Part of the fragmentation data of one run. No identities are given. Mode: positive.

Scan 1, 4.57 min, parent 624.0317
393.9691[3.4]|413.9748[2.1]|415.9706[2.2]|455.9856[2.8]|475.9916[2.9]|477.9883[4.5]|540.0048[12.7]|558.0151[4.1]|622.0280[100.0]|624.0300[2.0]

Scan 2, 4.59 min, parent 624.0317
393.9697[3.3]|413.9754[2.1]|415.9711[2.2]|455.9860[3.1]|475.9908[3.0]|477.9877[4.8]|540.0036[12.3]|558.0153[3.9]|622.0289[100.0]|624.0320[2.3]

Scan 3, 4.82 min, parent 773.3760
175.0149[9.3]|231.0762[6.6]|275.0668[5.5]|331.1300[100.0]|332.1324[21.1]|387.1920[79.9]|388.1949[19.6]|389.1971[4.0]

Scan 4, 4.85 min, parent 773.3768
175.0153[13.2]|231.0760[7.8]|275.0650[8.7]|331.1286[100.0]|332.1319[17.4]|333.1334[5.0]|387.1906[83.5]|388.1962[26.0]|409.1985[4.8]|437.1904[6.0]

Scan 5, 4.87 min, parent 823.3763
213.0996[7.1]|328.9761[6.8]|409.2484[9.4]|422.7406[7.4]|437.1921[100.0]|438.1969[38.9]|439.1978[22.2]|489.0896[7.7]|548.5116[7.2]|676.6731[6.7]

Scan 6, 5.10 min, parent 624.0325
393.9689[3.6]|455.9862[2.5]|475.9918[3.2]|477.9882[5.7]|540.0044[13.9]|558.0151[3.9]|622.0286[100.0]|624.0302[2.0]

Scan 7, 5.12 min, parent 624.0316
393.9690[3.8]|413.9743[2.8]|415.9721[2.2]|455.9853[2.8]|475.9913[3.3]|477.9868[6.2]|540.0042[14.3]|558.0134[4.9]|622.0287[100.0]|624.0341[2.4]

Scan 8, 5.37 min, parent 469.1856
113.9373[11.1]|123.0819[15.9]|125.0951[11.3]|157.1028[11.6]|264.1641[10.8]|328.0180[10.7]|339.8335[12.5]|384.1439[14.3]|387.2199[11.0]|469.1823[100.0]

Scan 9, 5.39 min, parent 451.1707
155.0115[14.3]|166.0335[14.1]|179.1028[11.6]|183.0669[11.6]|254.1900[11.6]|268.8791[11.5]|311.2584[29.5]|312.2574[18.2]|345.8251[12.1]|451.1707[100.0]

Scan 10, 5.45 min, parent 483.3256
104.1072[22.2]|125.0004[11.5]|166.0635[5.3]|184.0728[100.0]|185.0763[10.8]|258.1099[3.7]|299.2547[4.6]|339.2781[3.4]|464.3122[5.0]|483.3279[7.4]

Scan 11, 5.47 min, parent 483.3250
104.1081[22.8]|124.9999[18.2]|175.0179[4.4]|184.0732[100.0]|185.0754[10.6]|299.2538[4.8]|311.2659[4.3]|315.1325[11.7]|339.2747[4.0]|483.3260[7.7]

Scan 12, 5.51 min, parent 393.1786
97.0661[8.3]|184.0720[7.9]|191.9340[7.9]|219.1250[7.8]|251.8913[8.3]|261.1810[7.4]|297.9891[7.3]|332.8888[7.3]|343.1988[8.9]|393.1770[100.0]

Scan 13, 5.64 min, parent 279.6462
104.1073[42.1]|112.9897[24.0]|118.9210[45.6]|124.9997[35.2]|136.9313[38.1]|154.9416[22.0]|162.9450[64.7]|180.9566[24.3]|184.0721[100.0]|198.9643[22.0]

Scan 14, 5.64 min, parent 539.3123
104.1071[41.6]|146.9819[17.6]|184.0717[7.2]|337.2034[4.7]|337.2730[14.8]|338.2762[4.3]|473.1934[6.1]|483.2469[100.0]|484.2486[12.6]|502.3275[6.7]

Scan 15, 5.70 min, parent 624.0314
393.9691[3.0]|413.9762[2.2]|455.9856[2.6]|475.9917[2.8]|477.9874[5.6]|540.0036[13.1]|558.0159[3.7]|622.0287[100.0]|624.0311[2.9]

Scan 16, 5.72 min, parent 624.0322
393.9688[3.6]|413.9755[2.0]|455.9853[2.5]|475.9919[3.0]|477.9875[4.7]|540.0041[10.2]|558.0162[3.7]|622.0284[100.0]|624.0315[2.1]

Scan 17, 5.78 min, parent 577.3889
153.0926[12.8]|184.0719[12.6]|193.0895[13.8]|210.9549[11.4]|228.0141[13.3]|336.1643[11.6]|404.2697[16.4]|420.1535[11.7]|557.7914[13.3]|577.3929[100.0]

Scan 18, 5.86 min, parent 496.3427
104.1079[30.4]|125.0005[12.1]|166.0624[3.6]|184.0754[100.0]|185.0768[10.0]|258.1101[4.0]|313.2733[7.2]|478.3284[7.4]|496.3410[24.4]

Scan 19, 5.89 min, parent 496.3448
104.1085[45.6]|105.1104[3.2]|125.0008[22.2]|166.0629[7.5]|184.0765[100.0]|185.0770[19.5]|258.1101[8.5]|313.2736[16.7]|478.3293[16.0]|496.3420[29.9]

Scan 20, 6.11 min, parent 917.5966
266.2824[10.3]|284.2927[9.4]|339.2883[100.0]|340.2903[21.0]|420.2851[13.7]|438.2966[75.7]|439.2989[10.6]|462.2946[29.2]|480.3065[83.1]|481.3112[27.0]

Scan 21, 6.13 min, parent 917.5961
155.0100[17.6]|184.0733[24.4]|266.2800[24.0]|339.2874[100.0]|438.2958[60.2]|439.2982[18.9]|462.2963[41.2]|480.3030[69.3]|481.3109[30.5]|522.3507[23.7]

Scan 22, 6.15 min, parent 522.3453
104.1054[19.4]|124.9975[7.3]|184.0704[100.0]|185.0721[6.2]|258.1038[2.9]|339.2809[4.5]|504.3333[4.3]|522.3439[22.0]

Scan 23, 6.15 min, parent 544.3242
104.1049[31.1]|146.9780[18.1]|184.0693[5.8]|339.2803[16.6]|340.2867[6.7]|485.2521[100.0]|486.2553[27.2]|487.2574[4.7]|504.3329[4.7]|544.3234[16.7]

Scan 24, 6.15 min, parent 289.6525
104.1049[17.7]|124.9972[31.0]|184.0681[100.0]|196.9241[40.6]|199.9328[18.0]|214.9347[20.5]|237.9865[28.2]|240.0936[25.1]|255.9957[35.6]|258.0002[16.2]

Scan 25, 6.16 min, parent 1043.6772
104.1049[11.5]|184.0695[20.9]|504.3315[5.5]|522.3431[100.0]|523.3465[26.1]|524.3488[4.3]|1043.6779[12.1]

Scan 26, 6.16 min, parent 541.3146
104.1051[32.7]|146.9782[20.5]|184.0682[6.1]|339.2798[20.1]|340.2842[3.6]|475.2004[4.2]|485.2521[100.0]|486.2550[10.8]|504.3321[6.3]|541.3170[3.2]

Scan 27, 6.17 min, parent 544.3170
104.1036[34.1]|146.9765[24.1]|184.0663[4.2]|339.2755[19.0]|340.2798[4.6]|441.2192[3.5]|485.2456[100.0]|486.2485[26.7]|487.2500[7.0]|544.3168[16.9]

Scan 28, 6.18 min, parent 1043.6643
104.1037[12.6]|184.0670[21.4]|504.3247[5.1]|522.3360[100.0]|523.3385[28.9]|524.3417[4.6]|1043.6642[9.4]

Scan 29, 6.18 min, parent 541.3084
104.1036[34.0]|146.9764[17.9]|184.0658[6.2]|240.0905[5.3]|339.2758[20.4]|441.2177[4.4]|475.1938[3.7]|485.2450[100.0]|486.2503[10.7]|504.3246[9.0]

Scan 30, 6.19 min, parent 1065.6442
104.1034[39.8]|184.0667[5.9]|485.2446[37.3]|486.2493[12.5]|522.3362[14.9]|536.3456[3.1]|544.3163[100.0]|545.3191[34.5]|546.3218[5.6]|1065.6448[13.0]

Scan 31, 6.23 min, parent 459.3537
140.9857[2.9]|156.0904[2.8]|176.0145[3.0]|291.0839[3.7]|343.2277[4.9]|347.1408[2.6]|357.2325[4.6]|417.2427[3.6]|421.3237[3.2]|459.3533[100.0]

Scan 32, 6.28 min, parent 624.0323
393.9696[2.8]|413.9747[2.3]|415.9702[2.3]|455.9851[3.0]|475.9919[2.6]|477.9872[5.5]|540.0043[12.0]|558.0137[4.3]|622.0284[100.0]|624.0318[2.1]

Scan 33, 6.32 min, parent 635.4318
167.9368[9.4]|184.0720[16.4]|335.0647[8.8]|354.0239[9.8]|392.2782[11.8]|415.4568[9.0]|463.2193[8.7]|479.3272[9.0]|625.8048[10.0]|635.4302[100.0]

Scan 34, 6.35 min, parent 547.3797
104.1078[5.9]|184.0723[22.1]|334.1703[5.8]|365.3011[7.5]|376.6771[3.7]|460.2068[4.2]|477.2209[4.6]|485.2533[4.2]|502.2559[5.9]|547.3801[100.0]

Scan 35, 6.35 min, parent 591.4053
82.9648[8.0]|124.0767[9.6]|159.1023[8.0]|184.0728[40.7]|261.0011[7.9]|281.9781[8.9]|387.2552[8.1]|391.2986[8.4]|522.8743[9.0]|591.4052[100.0]

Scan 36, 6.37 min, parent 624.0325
331.9533[2.4]|393.9696[3.0]|413.9751[2.6]|455.9846[3.5]|475.9905[3.2]|477.9878[5.9]|540.0048[12.6]|558.0140[4.1]|622.0289[100.0]|624.0316[2.9]

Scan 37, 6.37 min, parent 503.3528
104.1225[3.3]|125.0012[5.3]|125.0973[3.2]|155.0121[3.4]|184.0742[8.6]|238.1065[3.7]|247.0376[3.2]|365.3053[16.6]|460.8054[3.4]|503.3509[100.0]

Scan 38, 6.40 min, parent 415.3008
149.1318[3.1]|171.1019[3.4]|176.9783[3.0]|179.7871[3.0]|193.1973[3.2]|230.0537[3.7]|274.8835[3.0]|331.2170[3.9]|375.1700[3.2]|415.3007[100.0]

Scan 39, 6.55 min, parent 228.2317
97.9685[16.0]|107.0582[7.2]|114.0897[9.3]|128.9399[11.8]|145.1008[11.1]|163.9450[7.1]|185.9424[8.7]|212.2243[7.6]|215.1504[6.7]|228.2302[100.0]

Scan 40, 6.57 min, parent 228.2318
94.1219[6.3]|97.9730[9.6]|114.0908[6.8]|114.9730[10.1]|115.9660[6.1]|118.9411[13.7]|145.9377[9.6]|147.9303[6.9]|148.0851[6.3]|228.2318[100.0]

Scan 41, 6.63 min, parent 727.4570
111.1182[2.6]|184.0709[3.1]|337.2719[2.7]|339.2816[2.9]|419.1721[2.7]|490.8410[2.8]|619.1792[2.8]|622.1510[3.1]|715.5946[2.7]|727.4579[100.0]

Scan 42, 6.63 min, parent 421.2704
92.0602[8.5]|119.0864[15.9]|137.0345[9.0]|169.0248[10.0]|285.1311[10.4]|313.2660[13.4]|316.8006[8.8]|396.9772[9.4]|419.1812[100.0]|419.2728[32.8]

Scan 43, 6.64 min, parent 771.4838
184.0727[9.2]|281.2175[3.1]|341.3155[3.2]|358.0634[3.0]|433.9925[3.5]|450.2925[4.1]|478.9922[3.1]|532.6510[2.9]|630.5427[3.0]|771.4823[100.0]

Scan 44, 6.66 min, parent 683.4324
122.1096[2.2]|123.0515[1.9]|163.0275[2.1]|184.0729[5.5]|208.1668[2.9]|404.3469[2.0]|419.2253[2.1]|622.0217[2.3]|681.4702[2.2]|683.4316[100.0]

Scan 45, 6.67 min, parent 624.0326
393.9689[3.1]|455.9856[2.6]|475.9911[3.6]|477.9878[4.7]|540.0051[12.5]|558.0162[3.8]|622.0291[100.0]|624.0310[2.5]

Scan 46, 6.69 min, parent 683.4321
184.0710[2.4]|303.1424[1.7]|387.3243[3.0]|404.3466[2.9]|405.3443[2.0]|421.3785[3.0]|435.1807[1.6]|597.3199[1.9]|622.0280[2.8]|683.4314[100.0]

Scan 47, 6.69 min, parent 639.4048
111.0411[1.4]|177.1106[1.5]|184.0729[3.4]|184.1011[2.1]|257.2351[1.4]|259.8719[1.5]|299.9943[1.8]|375.1932[1.7]|543.7690[1.5]|639.4050[100.0]

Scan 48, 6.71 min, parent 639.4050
181.0848[1.7]|184.0715[2.0]|200.1006[1.1]|297.9802[1.1]|350.1971[1.2]|391.1845[1.4]|513.2737[1.3]|528.3337[1.2]|553.2999[3.9]|639.4071[100.0]

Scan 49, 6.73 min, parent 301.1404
118.9236[10.2]|136.9305[15.9]|154.9421[15.2]|158.1899[17.2]|159.1934[10.8]|186.2204[17.7]|187.2237[15.3]|210.9681[10.3]|298.3471[12.9]|299.3495[100.0]

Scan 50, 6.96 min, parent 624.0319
393.9681[3.1]|413.9750[2.3]|455.9864[2.3]|475.9923[2.6]|477.9880[4.6]|540.0050[11.7]|558.0153[4.0]|622.0288[100.0]|624.0321[2.2]

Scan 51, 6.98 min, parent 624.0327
393.9689[2.9]|413.9746[2.7]|415.9712[2.3]|455.9861[2.1]|475.9916[2.8]|477.9874[5.1]|540.0046[12.7]|558.0142[3.9]|622.0287[100.0]|624.0324[2.2]

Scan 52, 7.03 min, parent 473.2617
134.9836[24.9]|209.0187[16.9]|326.7734[9.0]|331.1255[17.2]|334.9554[9.2]|339.2879[35.3]|340.3028[16.0]|365.7470[9.3]|455.2519[14.6]|473.2594[100.0]

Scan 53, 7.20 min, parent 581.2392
219.1706[23.8]|220.1763[16.2]|233.1553[16.9]|260.1610[20.4]|346.1713[23.3]|393.0843[100.0]|466.2458[19.4]|525.1765[33.1]|526.1758[25.1]|581.2429[86.6]

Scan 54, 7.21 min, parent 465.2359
161.0970[6.3]|203.0020[2.7]|294.3157[5.5]|309.1203[6.5]|310.1295[2.8]|353.1109[3.7]|409.1730[24.0]|410.1759[9.7]|463.3018[11.4]|465.2360[100.0]

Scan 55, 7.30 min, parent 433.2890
131.0013[11.0]|133.0652[10.9]|184.0762[19.3]|223.0707[9.9]|265.2701[10.9]|293.1365[15.7]|321.2369[10.9]|321.3168[9.9]|337.2695[11.0]|433.2915[100.0]

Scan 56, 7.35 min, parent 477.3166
165.0718[14.7]|169.0246[15.8]|186.0833[10.8]|211.1311[11.7]|226.1839[12.8]|262.8572[10.9]|308.9844[10.8]|337.1527[20.5]|353.8555[11.2]|477.3170[100.0]

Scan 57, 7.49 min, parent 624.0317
393.9693[2.9]|413.9757[2.3]|455.9869[2.5]|475.9916[2.9]|477.9874[5.9]|540.0042[11.8]|558.0142[4.1]|622.0291[100.0]|624.0311[2.2]

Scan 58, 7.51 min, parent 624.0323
331.9516[2.2]|393.9697[3.7]|415.9716[2.5]|455.9875[2.3]|475.9915[2.8]|477.9872[4.9]|540.0048[14.4]|558.0149[4.2]|622.0287[100.0]|624.0314[2.4]

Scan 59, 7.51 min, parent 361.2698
105.0758[11.1]|163.0731[11.0]|175.1507[11.0]|182.1911[13.1]|215.0802[11.7]|216.8885[11.1]|218.0346[11.3]|303.7586[11.5]|359.2588[11.5]|361.2701[100.0]

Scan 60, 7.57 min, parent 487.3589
121.1055[10.2]|163.0172[7.7]|185.9964[10.8]|194.9250[8.8]|221.8846[8.3]|295.1862[8.4]|306.8774[7.8]|366.8082[9.2]|379.2271[8.2]|487.3572[100.0]

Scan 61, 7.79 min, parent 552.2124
188.9214[17.9]|211.9162[66.0]|212.9200[30.5]|218.9530[18.4]|227.9457[18.1]|229.9249[49.8]|239.9460[40.1]|247.9365[56.4]|273.9506[20.6]|285.9530[100.0]

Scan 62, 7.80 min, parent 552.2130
169.0267[19.0]|184.0714[26.4]|209.9364[37.1]|211.9159[22.4]|227.9468[27.6]|229.9251[38.2]|230.9281[21.2]|239.9475[28.1]|247.9360[37.0]|285.9529[100.0]

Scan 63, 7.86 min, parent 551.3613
142.0055[56.7]|170.0026[79.1]|184.0190[72.8]|188.0115[100.0]|198.0310[39.7]|212.0494[40.1]|282.1301[50.0]|283.1330[54.4]|284.1384[61.4]|301.1447[83.1]

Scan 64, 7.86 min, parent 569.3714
115.9546[37.4]|170.0052[52.0]|184.0140[47.2]|188.0116[91.0]|282.1263[100.0]|283.1381[54.9]|301.1478[35.4]|319.1510[45.5]|337.1672[43.1]|343.2173[65.8]

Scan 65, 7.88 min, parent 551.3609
113.9749[77.2]|127.9914[66.2]|129.9709[49.6]|170.0011[83.3]|184.0173[47.1]|188.0131[100.0]|282.1266[64.0]|283.1286[49.6]|301.1434[57.2]|319.1567[70.2]

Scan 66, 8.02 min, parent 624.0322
393.9697[2.9]|413.9747[2.0]|455.9862[3.2]|475.9923[3.3]|477.9882[5.5]|540.0047[12.2]|541.0050[2.1]|558.0145[3.4]|622.0286[100.0]|624.0324[2.3]

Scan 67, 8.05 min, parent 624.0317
393.9691[3.6]|415.9707[2.0]|455.9855[3.0]|475.9910[2.5]|477.9866[5.0]|540.0052[12.6]|558.0151[5.0]|622.0287[100.0]|624.0338[2.7]

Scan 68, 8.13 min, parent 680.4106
109.1008[12.0]|184.0728[100.0]|185.0761[13.5]|229.1396[5.6]|341.3094[5.9]|495.4030[54.7]|496.4064[28.1]|497.4010[5.3]|520.4338[6.4]|678.4668[4.8]

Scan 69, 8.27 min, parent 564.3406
208.1695[8.7]|217.1580[17.7]|218.1633[10.4]|219.1721[100.0]|220.1763[15.7]|260.1621[20.6]|339.2129[10.8]|346.1709[10.0]|436.2272[10.2]|506.0712[8.7]

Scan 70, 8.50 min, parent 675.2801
87.0662[4.8]|184.0734[16.1]|231.0709[4.7]|288.8690[5.4]|290.1373[5.1]|367.1992[7.6]|409.1757[10.3]|508.5876[6.2]|558.0125[5.6]|675.2798[100.0]

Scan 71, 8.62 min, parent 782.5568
146.9807[35.4]|147.9829[5.3]|184.0712[100.0]|577.5131[15.4]|578.5135[6.7]|599.4922[18.4]|600.4963[4.6]|723.4868[19.9]|724.4861[12.5]|782.5582[27.5]

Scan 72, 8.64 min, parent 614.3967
238.0637[22.0]|275.0706[15.1]|277.0864[59.1]|278.0950[21.1]|289.0871[14.0]|295.0980[33.5]|332.1418[25.9]|334.1588[100.0]|335.1639[42.8]|337.1638[17.7]

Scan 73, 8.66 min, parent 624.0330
393.9701[3.3]|415.9723[2.1]|455.9861[2.6]|475.9923[2.8]|477.9872[6.1]|540.0053[12.9]|558.0151[4.0]|622.0287[100.0]|624.0334[2.1]

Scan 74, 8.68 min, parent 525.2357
171.1123[2.9]|176.0170[3.2]|184.0761[3.6]|270.1559[3.4]|343.1864[3.0]|361.1446[4.0]|391.1637[10.7]|436.6881[2.9]|452.4333[2.9]|525.2352[100.0]

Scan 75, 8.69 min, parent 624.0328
331.9538[2.6]|393.9698[3.9]|413.9742[2.6]|455.9875[2.7]|475.9904[3.9]|477.9883[5.4]|540.0046[13.9]|558.0150[3.7]|622.0287[100.0]|624.0323[3.1]

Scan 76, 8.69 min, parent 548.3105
133.0637[24.9]|171.1154[43.8]|227.0469[24.1]|257.0553[20.8]|283.1113[24.2]|313.1182[100.0]|369.1821[18.2]|447.1918[47.6]|448.1932[23.9]|503.2554[18.3]

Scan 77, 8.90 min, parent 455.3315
112.9982[14.0]|130.9991[12.5]|131.9792[13.0]|144.9883[12.6]|154.9799[12.3]|163.1138[13.0]|266.1320[15.8]|329.1890[12.8]|354.7461[12.5]|455.3344[100.0]

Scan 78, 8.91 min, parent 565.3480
158.9970[17.0]|163.1116[41.8]|164.1098[17.5]|203.1406[100.0]|219.1745[96.6]|332.1611[32.3]|346.1805[20.7]|478.3211[14.3]|563.4328[13.4]|565.3559[21.6]

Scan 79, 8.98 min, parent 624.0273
393.9658[3.4]|415.9669[2.3]|455.9821[2.4]|475.9879[2.9]|477.9846[5.2]|539.9998[13.4]|558.0098[4.2]|622.0231[100.0]|624.0252[2.8]

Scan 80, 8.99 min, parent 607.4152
129.9676[42.8]|184.0170[73.4]|202.0240[47.0]|212.0477[44.6]|226.0660[38.3]|310.1553[100.0]|329.1743[61.0]|347.1853[55.0]|351.2196[35.8]|607.4131[80.1]

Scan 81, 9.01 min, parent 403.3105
98.9586[6.7]|105.9501[8.4]|115.9611[7.2]|117.9578[6.1]|119.9525[5.5]|126.9630[5.6]|149.9485[5.2]|163.0832[5.7]|296.9161[5.4]|403.3108[100.0]

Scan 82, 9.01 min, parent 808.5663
146.9791[48.7]|184.0701[100.0]|185.0718[7.8]|603.5226[12.7]|604.5263[4.4]|625.5043[43.0]|626.5067[12.3]|749.4933[35.3]|750.5006[10.2]|808.5678[42.0]

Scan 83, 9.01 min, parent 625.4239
393.9651[4.6]|413.9685[2.8]|415.9652[3.4]|475.9854[3.4]|477.9817[5.0]|539.9963[15.0]|540.9974[6.0]|558.0071[5.0]|622.0178[100.0]|623.0197[36.3]

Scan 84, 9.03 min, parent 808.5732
146.9798[46.1]|184.0711[100.0]|603.5272[14.3]|604.5348[7.5]|625.5096[27.3]|626.5133[10.0]|749.4985[20.6]|750.5032[14.5]|751.5045[4.9]|808.5721[33.1]

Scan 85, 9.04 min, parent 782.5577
124.9992[3.5]|146.9801[18.8]|184.0716[100.0]|577.5084[8.3]|578.5140[3.1]|599.4946[11.5]|600.4996[6.3]|723.4839[7.6]|724.4897[3.4]|782.5572[9.1]

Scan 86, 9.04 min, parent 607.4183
142.0068[31.5]|170.0016[51.7]|188.0118[30.1]|202.0228[39.5]|212.0452[28.8]|310.1540[62.6]|311.1613[46.7]|312.1678[41.3]|347.1844[38.7]|351.2227[100.0]

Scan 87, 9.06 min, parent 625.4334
331.9519[3.5]|393.9679[4.6]|455.9865[4.4]|475.9900[3.0]|477.9880[5.0]|540.0051[11.7]|541.0073[3.6]|558.0162[4.2]|622.0276[100.0]|623.0303[39.6]

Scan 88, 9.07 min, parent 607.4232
159.9809[44.5]|170.0023[46.6]|184.0193[47.5]|188.0125[64.9]|254.0936[48.5]|310.1582[100.0]|311.1613[61.4]|312.1744[43.4]|329.1754[55.1]|347.1839[41.7]

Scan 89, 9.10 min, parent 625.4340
393.9694[4.4]|413.9754[3.5]|455.9867[3.2]|475.9898[3.4]|477.9876[7.2]|540.0042[13.5]|541.0105[5.3]|558.0140[6.6]|622.0285[100.0]|623.0305[40.3]

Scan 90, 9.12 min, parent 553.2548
181.1277[3.9]|199.1244[4.4]|313.2079[5.1]|321.2601[3.9]|343.2009[5.4]|419.1893[7.1]|504.3454[5.8]|551.3438[4.9]|551.3790[3.8]|553.2526[100.0]

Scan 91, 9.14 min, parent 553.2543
232.8997[5.6]|235.8057[6.8]|245.9300[5.7]|276.7192[5.6]|419.1834[7.6]|480.0329[5.6]|496.2332[6.8]|506.3588[14.8]|550.3014[8.3]|553.2538[100.0]

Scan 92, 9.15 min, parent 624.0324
393.9681[3.9]|413.9761[3.0]|455.9848[2.5]|475.9938[3.2]|477.9882[5.5]|540.0043[13.7]|558.0144[4.5]|622.0286[100.0]|624.0323[2.7]

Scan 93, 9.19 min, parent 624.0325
393.9696[3.4]|413.9760[2.3]|415.9700[2.2]|455.9857[2.9]|475.9922[2.9]|477.9870[5.0]|540.0041[10.9]|558.0132[3.6]|622.0287[100.0]

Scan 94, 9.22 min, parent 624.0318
393.9695[4.2]|413.9774[2.6]|455.9861[3.1]|475.9914[3.4]|477.9877[5.9]|540.0048[13.8]|558.0158[4.1]|622.0283[100.0]|624.0337[3.1]

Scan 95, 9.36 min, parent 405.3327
131.0901[8.2]|133.0661[12.6]|133.9688[8.8]|182.0196[7.4]|270.9268[7.3]|321.2080[13.8]|339.2186[10.9]|365.2680[8.1]|403.3107[13.3]|405.3329[100.0]

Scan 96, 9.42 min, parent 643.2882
155.9863[10.2]|188.0982[10.7]|200.0314[10.1]|218.0349[10.4]|297.1712[10.1]|328.1227[10.7]|378.1757[11.0]|390.1241[13.7]|413.2763[10.5]|643.2879[100.0]

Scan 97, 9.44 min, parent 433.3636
91.0598[12.9]|141.9646[14.5]|141.9978[13.3]|165.9671[18.9]|247.9948[13.1]|275.0651[15.0]|375.3206[58.5]|376.3242[21.5]|431.3458[18.4]|433.3605[100.0]

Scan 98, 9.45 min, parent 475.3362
95.0886[15.0]|114.0944[13.8]|123.0450[15.0]|123.1155[20.5]|167.1445[13.8]|181.0261[14.0]|246.1139[14.0]|258.9693[14.2]|472.3527[17.9]|475.3365[100.0]

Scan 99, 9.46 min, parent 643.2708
164.0196[5.2]|168.9928[4.8]|198.1805[5.1]|301.1336[5.7]|326.1831[5.0]|344.1252[5.3]|386.1809[5.4]|622.2864[4.8]|623.2938[4.9]|643.2736[100.0]

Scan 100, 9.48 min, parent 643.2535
175.0275[2.1]|323.2003[2.0]|375.1468[2.9]|376.1518[2.1]|466.2266[2.0]|566.5728[1.9]|577.1248[2.1]|622.2828[3.3]|623.2723[4.5]|643.2539[100.0]

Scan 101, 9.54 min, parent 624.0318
393.9676[3.4]|413.9751[2.0]|415.9715[2.5]|455.9862[2.6]|475.9937[3.3]|477.9876[5.8]|540.0042[13.4]|558.0145[5.1]|622.0285[100.0]|624.0319[2.4]

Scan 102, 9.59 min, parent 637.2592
147.1058[8.7]|337.0000[32.1]|393.0585[36.4]|394.0594[7.7]|469.0843[7.7]|525.1419[38.5]|526.1455[10.7]|581.2005[100.0]|582.2032[41.8]|637.2588[35.7]

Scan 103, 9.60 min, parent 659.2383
181.0695[3.6]|204.9871[3.3]|310.1367[3.1]|324.1432[4.0]|326.1657[2.9]|493.4883[2.9]|558.3967[3.0]|581.1998[4.4]|583.2015[3.9]|659.2376[100.0]

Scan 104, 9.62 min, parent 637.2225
147.0972[8.2]|336.9799[38.6]|393.0343[38.0]|394.0386[6.7]|469.0558[7.5]|525.1114[39.2]|526.1144[11.1]|581.1669[100.0]|582.1697[27.7]|637.2224[26.0]

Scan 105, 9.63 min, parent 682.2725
393.0359[29.8]|394.0365[18.3]|525.1102[22.3]|526.1169[26.7]|581.1658[61.5]|582.1688[100.0]|583.1736[41.9]|637.2198[36.9]|638.2252[72.7]|639.2273[35.3]

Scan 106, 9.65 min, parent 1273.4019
525.0950[3.2]|581.1508[28.7]|582.1541[9.3]|637.2048[100.0]|638.2075[30.0]|639.2099[6.4]

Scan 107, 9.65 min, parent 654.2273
336.9704[14.5]|393.0247[25.6]|525.0950[24.9]|526.0989[7.7]|581.1503[100.0]|582.1530[34.2]|583.1531[8.1]|637.2030[65.8]|638.2056[27.3]|639.2086[7.5]

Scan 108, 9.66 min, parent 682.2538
336.9702[18.4]|393.0247[18.4]|394.0273[18.2]|526.1005[28.9]|581.1506[46.8]|582.1523[100.0]|583.1561[30.5]|637.2057[18.5]|638.2071[70.4]|639.2084[22.9]

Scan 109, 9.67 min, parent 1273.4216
525.1040[3.7]|581.1587[38.2]|582.1614[11.9]|583.1633[2.7]|637.2139[100.0]|638.2166[36.4]|639.2192[8.2]

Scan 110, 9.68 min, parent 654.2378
336.9755[16.2]|393.0294[23.4]|525.1036[23.4]|526.1079[7.8]|581.1592[100.0]|582.1624[29.8]|583.1664[5.7]|637.2136[58.2]|638.2159[20.7]|639.2184[5.0]

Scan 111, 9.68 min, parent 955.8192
336.9743[4.5]|393.0297[9.3]|449.0836[2.8]|525.1019[11.3]|581.1588[71.5]|582.1622[26.1]|583.1664[5.8]|637.2127[100.0]|638.2171[40.3]|639.2153[7.0]

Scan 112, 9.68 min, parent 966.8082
393.0343[10.8]|525.1019[10.5]|581.1572[64.4]|582.1604[26.9]|637.2117[89.8]|638.2183[32.2]|639.2177[11.0]|659.1927[100.0]|660.1936[36.4]|661.1948[8.5]

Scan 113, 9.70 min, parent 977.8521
333.9892[5.1]|519.0144[5.1]|581.1852[13.0]|603.4867[5.3]|637.2470[20.9]|638.2474[7.1]|659.2274[100.0]|659.3044[9.2]|660.2329[22.1]|661.2415[9.5]

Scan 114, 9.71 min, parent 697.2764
147.1029[4.0]|525.1289[4.6]|581.1898[15.6]|582.2001[4.7]|621.9757[3.5]|637.2476[9.1]|638.2499[6.7]|659.2288[100.0]|659.3364[4.2]|660.2322[23.0]

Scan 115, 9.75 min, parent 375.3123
122.0055[9.0]|128.9833[8.8]|142.0723[8.2]|145.9651[8.8]|186.9786[7.4]|218.8577[7.7]|270.8806[9.8]|288.8109[7.4]|296.1398[7.3]|375.3123[100.0]

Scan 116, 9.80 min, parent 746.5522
109.0962[4.4]|121.0992[5.5]|135.1153[5.3]|184.0702[16.0]|265.2467[9.4]|308.2858[6.5]|339.2784[9.8]|605.5358[100.0]|606.5389[49.9]|607.5443[9.9]

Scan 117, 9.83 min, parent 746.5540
184.0684[15.2]|265.2473[9.1]|266.2526[5.1]|267.2645[7.8]|308.2875[12.0]|339.2776[6.1]|341.2982[4.3]|605.5374[100.0]|606.5404[50.7]|607.5486[9.6]

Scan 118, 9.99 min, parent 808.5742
146.9802[21.3]|184.0716[100.0]|185.0777[5.0]|603.5294[6.8]|604.5332[6.1]|625.5084[11.8]|626.5150[11.6]|749.4983[11.5]|750.5077[9.4]|808.5791[14.7]

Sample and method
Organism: Homo sapiens
Mass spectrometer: maXis
Run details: material: gastrointestinal mucosal biopsy or stool; method: organic extract, maXis
Study: Human dataset
Repository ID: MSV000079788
